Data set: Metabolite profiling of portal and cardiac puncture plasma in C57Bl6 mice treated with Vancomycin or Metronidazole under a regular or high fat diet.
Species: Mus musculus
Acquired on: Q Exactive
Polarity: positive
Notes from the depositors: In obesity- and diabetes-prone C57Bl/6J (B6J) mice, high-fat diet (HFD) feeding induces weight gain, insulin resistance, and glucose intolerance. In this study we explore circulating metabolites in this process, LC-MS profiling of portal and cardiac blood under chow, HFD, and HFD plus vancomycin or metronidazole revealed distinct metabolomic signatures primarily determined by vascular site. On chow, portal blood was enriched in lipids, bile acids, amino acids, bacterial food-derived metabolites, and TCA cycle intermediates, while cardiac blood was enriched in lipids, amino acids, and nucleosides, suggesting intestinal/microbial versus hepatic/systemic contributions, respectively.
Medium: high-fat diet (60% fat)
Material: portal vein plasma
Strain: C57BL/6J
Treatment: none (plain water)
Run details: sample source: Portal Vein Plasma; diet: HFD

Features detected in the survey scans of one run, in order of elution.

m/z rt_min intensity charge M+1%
79.021 14.97 2.4e6 - -
163.132 14.97 7.4e5 - -
171.148 15.00 5.2e5 - -
118.064 15.00 1.8e5 - -
75.099 15.00 2.4e5 - -
79.021 15.05 2.2e6 - -
79.021 15.08 2.3e6 - -
75.099 15.09 2.3e5 - -
102.127 15.10 5.1e5 - -
100.075 15.10 1.9e5 - -
118.064 15.12 1.8e5 - -
75.099 15.13 2.3e5 - -
144.981 15.14 2.4e5 - -
75.099 15.16 2.4e5 - -
102.127 15.17 4.3e5 - -
79.021 15.19 2.3e6 - -
102.127 15.19 5.2e5 - -
118.064 15.19 1.8e5 - -
79.021 15.22 2.2e6 - -
171.148 15.23 5.3e5 - -
206.151 15.24 1.3e6 2 21
171.148 15.29 5.0e5 - -
79.021 15.30 2.2e6 - -
79.021 15.33 2.2e6 - -
75.099 15.36 2.3e5 - -
79.021 15.38 2.3e6 - -
102.127 15.42 5.0e5 - -
79.021 15.42 2.0e6 - -
125.986 15.46 5.1e5 - -
163.132 15.50 8.0e5 - -
79.021 15.54 2.2e6 - -
102.127 15.54 5.1e5 - -
171.148 15.55 5.1e5 - -
163.132 15.55 7.7e5 - -
203.222 15.57 1.9e5 - -
79.021 15.58 2.2e6 - -
163.132 15.58 7.6e5 - -
102.127 15.58 5.4e5 - -
182.984 15.59 1.3e6 - -
167.012 15.59 8.2e5 - -
196.153 15.59 2.3e5 - -
163.132 15.61 7.6e5 - -
79.021 15.63 2.0e6 - -
118.064 15.63 1.8e5 - -
102.127 15.65 5.1e5 - -
79.021 15.65 2.1e6 - -
163.132 15.71 7.9e5 - -
118.064 15.71 1.8e5 - -
75.099 15.73 2.3e5 - -
79.021 15.75 2.1e6 - -
163.132 15.78 7.4e5 - -
100.075 15.81 2.0e5 - -
102.127 15.83 5.0e5 - -
171.148 15.84 4.9e5 - -
163.132 15.85 7.4e5 - -
171.148 15.90 4.9e5 - -
167.012 15.91 7.8e5 - -
144.981 15.94 2.3e5 - -
102.127 15.97 5.7e5 - -
